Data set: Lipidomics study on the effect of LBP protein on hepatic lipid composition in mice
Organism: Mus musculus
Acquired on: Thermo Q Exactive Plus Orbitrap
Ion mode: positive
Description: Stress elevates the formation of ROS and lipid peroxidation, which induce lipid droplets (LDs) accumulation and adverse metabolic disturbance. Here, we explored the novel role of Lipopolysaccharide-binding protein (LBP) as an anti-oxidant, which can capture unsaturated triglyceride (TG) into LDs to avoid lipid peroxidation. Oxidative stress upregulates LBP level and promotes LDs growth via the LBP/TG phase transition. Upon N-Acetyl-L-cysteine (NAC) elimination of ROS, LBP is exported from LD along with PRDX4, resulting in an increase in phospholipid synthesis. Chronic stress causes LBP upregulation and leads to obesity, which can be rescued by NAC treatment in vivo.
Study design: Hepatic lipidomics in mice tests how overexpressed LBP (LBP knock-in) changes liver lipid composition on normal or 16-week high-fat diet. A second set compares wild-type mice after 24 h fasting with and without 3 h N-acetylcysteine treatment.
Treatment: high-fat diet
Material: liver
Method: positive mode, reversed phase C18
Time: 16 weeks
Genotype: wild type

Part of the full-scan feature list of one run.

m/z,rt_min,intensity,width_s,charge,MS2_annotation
951.7444,16.24,9.2e6,9,1,
970.7896,16.24,6.8e6,5,1,C63H104NO6+
870.7580,16.26,1.8e8,10,1,
940.8368,16.26,8.0e6,10,1,
954.8520,16.26,7.8e6,13,1,C61H112NO6+
875.7131,16.28,2.9e7,15,1,
891.6875,16.28,3.9e6,15,1,
832.7421,16.28,3.4e6,6,1,TG 49:3; C52H94O6 [M+NH4]+
858.7584,16.33,1.3e7,7,1,TG 51:4; C54H96O6 [M+NH4]+
863.7139,16.33,3.1e6,5,1,
884.7740,16.35,7.2e6,9,1,
896.7739,16.39,5.2e8,6,1,
922.7890,16.39,2.2e8,6,1,
901.7284,16.39,6.0e7,6,1,
927.7442,16.39,2.6e7,6,1,
980.8681,16.39,1.5e7,6,1,
966.8530,16.39,1.4e7,6,1,
972.8056,16.39,1.4e7,5,1,C63H106NO6+
917.7030,16.39,7.8e6,6,1,
952.8309,16.39,6.3e6,6,1,
992.8690,16.39,6.0e6,5,1,
1006.8849,16.39,5.7e6,6,1,
908.7734,16.39,5.6e6,6,1,
224.1899,16.39,5.3e6,6,-,
1351.3783,16.39,3.7e6,5,1,
224.1969,16.39,3.6e6,6,-,
224.4406,16.39,3.2e6,6,-,
1780.4677,16.39,3.1e6,5,1,
943.7183,16.39,2.8e6,8,1,
794.7262,16.43,7.9e6,6,1,
820.7422,16.45,5.4e7,7,1,TG 48:2; C51H94O6 [M+NH4]+
851.7131,16.45,4.2e7,6,1,
825.6980,16.45,5.6e6,6,1,
846.7580,16.47,5.3e8,5,1,TG 50:3; C53H96O6 [M+NH4]+
930.8514,16.47,1.9e7,5,1,
916.8367,16.47,1.9e7,5,1,
211.6864,16.47,7.0e6,5,-,
1706.4485,16.47,4.9e6,5,1,
211.9372,16.47,4.0e6,5,-,
1702.5005,16.49,3.6e6,5,1,
872.7736,16.51,1.8e9,6,1,
877.7283,16.51,8.5e7,6,1,
942.8521,16.51,5.0e7,6,1,
956.8677,16.51,4.8e7,6,1,
218.1902,16.51,2.4e7,5,2,
218.4409,16.51,1.5e7,5,-,
1732.4660,16.51,9.0e6,5,1,
893.7036,16.51,7.1e6,7,1,
929.8398,16.51,6.4e6,6,-,
575.5058,16.51,6.2e6,5,1,
599.5062,16.51,4.9e6,6,1,
855.7480,16.51,4.7e6,6,1,
1727.5113,16.51,4.5e6,6,1,
1758.4789,16.51,3.7e6,9,1,
898.7886,16.53,3.7e8,9,1,TG 54:5; C57H100O6 [M+NH4]+
968.8676,16.53,1.0e7,10,-,
218.1969,16.53,9.5e6,6,2,
218.4477,16.53,5.9e6,6,-,
224.6937,16.53,4.6e6,9,2,
301.5446,16.53,4.3e6,12,-,
224.9445,16.53,2.9e6,8,-,
974.8189,16.55,7.2e6,19,1,TG 60:9; C63H104O6 [M+NH4]+
910.7886,16.55,6.4e6,9,1,TG 55:6; C58H100O6 [M+NH4]+
922.7889,16.57,5.7e8,6,1,
948.8050,16.57,7.3e7,8,1,
896.7737,16.57,6.2e7,5,1,TG 54:6; C57H98O6 [M+NH4]+
927.7442,16.57,4.3e7,5,1,
1006.8842,16.57,1.4e7,5,1,
992.8683,16.57,1.1e7,5,1,
714.6218,16.57,8.1e6,5,1,CE 22:6; C49H76O2 [M+NH4]+
230.6936,16.57,6.5e6,5,-,
953.7612,16.57,5.7e6,9,1,
369.3529,16.57,5.1e6,5,-,
943.7192,16.57,4.5e6,6,1,
230.9445,16.57,4.5e6,5,-,
577.5215,16.57,3.3e6,6,-,C37H69O4+
230.7011,16.57,3.0e6,6,-,
1426.3947,16.61,3.0e6,5,1,
834.7581,16.63,1.4e7,6,1,TG 49:2; C52H96O6 [M+NH4]+
860.7735,16.65,9.3e7,5,1,TG 51:3; C54H98O6 [M+NH4]+
865.7290,16.65,1.3e7,5,1,
945.8696,16.65,3.0e6,5,-,
886.7893,16.67,3.6e7,6,1,TG 53:4; C56H100O6 [M+NH4]+
955.7751,16.67,5.9e6,11,1,
891.7445,16.67,5.0e6,5,1,
945.7336,16.67,4.3e6,7,1,
924.8044,16.68,3.7e8,6,1,TG 56:6; C59H102O6 [M+NH4]+
929.7597,16.68,3.6e7,7,1,C59H102NaO6+
952.8316,16.68,2.9e7,10,1,
1008.8999,16.68,1.1e7,6,1,C65H118NO6+
994.8844,16.68,1.1e7,6,1,
898.7891,16.70,7.7e8,5,1,
903.7439,16.70,5.6e7,6,1,
982.8832,16.70,2.1e7,5,1,
968.8680,16.70,1.9e7,5,1,
224.6940,16.70,9.7e6,5,-,
224.9447,16.70,6.2e6,5,-,
224.7010,16.70,4.2e6,5,-,
231.1976,16.70,4.2e6,6,2,
1784.4978,16.70,3.5e6,5,1,
231.4483,16.70,2.9e6,6,-,
919.7183,16.73,6.6e6,6,1,
936.8050,16.73,3.8e6,7,1,
976.8356,16.75,8.6e6,8,1,TG 60:8; C63H106O6 [M+NH4]+
822.7582,16.77,1.2e8,6,1,TG 48:1; C51H96O6 [M+NH4]+
950.8201,16.77,5.1e7,12,1,TG 58:7; C61H104O6 [M+NH4]+
853.7296,16.77,3.1e7,5,1,
369.3530,16.77,8.0e6,5,-,
1710.4811,16.77,4.4e6,7,1,
906.8523,16.77,4.0e6,7,1,
880.8339,16.77,3.4e6,12,1,TG 52:0; C55H106O6 [M+NH4]+
848.7739,16.79,8.6e8,5,1,TG 50:2; C53H98O6 [M+NH4]+
796.7427,16.79,6.3e7,4,1,TG 46:0; C49H94O6 [M+NH4]+
932.8665,16.79,2.9e7,5,1,
918.8525,16.79,2.4e7,5,1,
212.1901,16.79,8.7e6,7,-,
212.1965,16.79,5.8e6,5,-,
1736.4977,16.79,5.7e6,8,1,
212.4408,16.79,5.1e6,5,-,
896.7200,16.79,3.9e6,9,1,
212.4471,16.79,3.3e6,5,-,
874.7894,16.80,3.9e9,6,1,
879.7444,16.80,7.2e7,8,1,C55H100O6 [M+Na]+
218.6939,16.80,4.6e7,6,2,
218.9445,16.80,2.8e7,6,-,
575.5055,16.80,1.9e7,7,1,
1705.5274,16.80,1.7e7,7,1,
930.8498,16.80,1.5e7,7,1,
577.5215,16.80,1.1e7,7,1,
875.9210,16.80,7.4e6,4,-,
301.5469,16.80,6.8e6,8,-,
915.8136,16.80,6.6e6,7,-,
900.8044,16.82,6.1e8,8,1,
958.8838,16.82,9.8e7,6,1,C61H116NO6+
944.8677,16.82,9.4e7,6,1,
1731.5438,16.82,3.5e7,6,1,
218.7006,16.82,2.7e7,6,2,
601.5223,16.82,1.7e7,6,1,C39H70O5 [M+H-H2O]+
218.9513,16.82,1.7e7,6,-,
875.6914,16.82,1.3e7,6,-,
857.7638,16.82,6.8e6,6,1,
225.2045,16.82,4.7e6,8,-,
984.9007,16.84,1.7e7,9,1,
970.8852,16.84,1.3e7,9,1,
1757.5584,16.84,1.1e7,5,1,
895.7162,16.84,6.1e6,9,-,
225.1977,16.86,7.2e6,9,2,
1762.5116,16.86,4.6e6,7,1,
225.4485,16.86,4.6e6,9,-,
301.5392,16.86,3.7e6,6,-,
905.7597,16.88,3.5e7,6,1,
912.8057,16.88,7.4e6,15,1,TG 55:5; C58H102O6 [M+NH4]+
921.7329,16.88,3.6e6,5,1,
955.7764,16.90,3.1e6,5,1,
926.8204,16.94,2.7e8,6,1,TG 56:5; C59H104O6 [M+NH4]+
862.7894,16.94,1.3e8,6,1,
952.8358,16.94,4.9e7,9,1,TG 58:6; C61H106O6 [M+NH4]+
931.7756,16.94,3.5e7,8,1,C59H104O6 [M+Na]+
836.7737,16.94,2.4e7,5,1,TG 49:1; C52H98O6 [M+NH4]+
1010.9158,16.94,7.9e6,10,1,
996.9002,16.94,7.5e6,9,1,
947.7499,16.94,4.2e6,8,1,
231.7017,16.94,3.1e6,7,2,
888.8049,16.96,1.1e8,6,1,TG 53:3; C56H102O6 [M+NH4]+
867.7449,16.96,1.3e7,6,1,
810.7581,16.96,1.2e7,5,1,
893.7602,16.97,1.7e7,6,1,C56H102O6 [M+Na]+
369.3529,16.97,1.7e7,6,1,C27H45+
914.8202,16.97,1.0e7,8,1,TG 55:4; C58H104O6 [M+NH4]+
916.8342,16.97,8.6e6,6,-,
880.8341,16.97,3.8e6,9,-,TG 52:0; C55H106O6 [M+NH4]+
957.7914,16.99,1.0e7,8,1,C61H106O6 [M+Na]+
666.6219,16.99,7.9e6,5,-,CE 18:2; C45H76O2 [M+NH4]+
978.8504,16.99,6.9e6,11,1,TG 60:7; C63H108O6 [M+NH4]+
881.7597,17.05,5.7e7,9,1,C55H102O6 [M+Na]+
1740.5285,17.05,1.0e7,5,1,
897.7352,17.05,5.1e6,8,1,
876.8050,17.07,3.7e9,6,1,TG 52:2; C55H102O6 [M+NH4]+
960.8990,17.07,9.1e7,6,1,
946.8832,17.07,8.7e7,6,1,
1735.5752,17.07,5.6e7,6,1,
577.5214,17.07,5.1e7,6,1,C37H69O4+
219.1977,17.07,4.2e7,6,2,
603.5378,17.07,2.8e7,6,1,C39H72O5 [M+H-H2O]+
219.2045,17.07,2.5e7,6,2,
219.4483,17.07,2.5e7,6,-,
932.8662,17.07,1.6e7,7,1,
1761.5916,17.07,1.6e7,6,1,
877.7063,17.07,1.5e7,6,-,
219.4553,17.07,1.5e7,6,-,
877.7270,17.07,7.1e6,9,-,
877.2768,17.07,5.1e6,6,1,
850.7893,17.09,7.2e8,6,1,
902.8200,17.09,6.2e8,7,1,TG 54:3; C57H104O6 [M+NH4]+
1683.5437,17.09,3.6e7,5,1,
1709.5588,17.09,3.6e7,5,1,
551.5056,17.09,2.5e7,6,1,
934.8827,17.09,2.0e7,6,1,
920.8685,17.09,1.9e7,7,1,
986.9155,17.09,1.3e7,7,1,
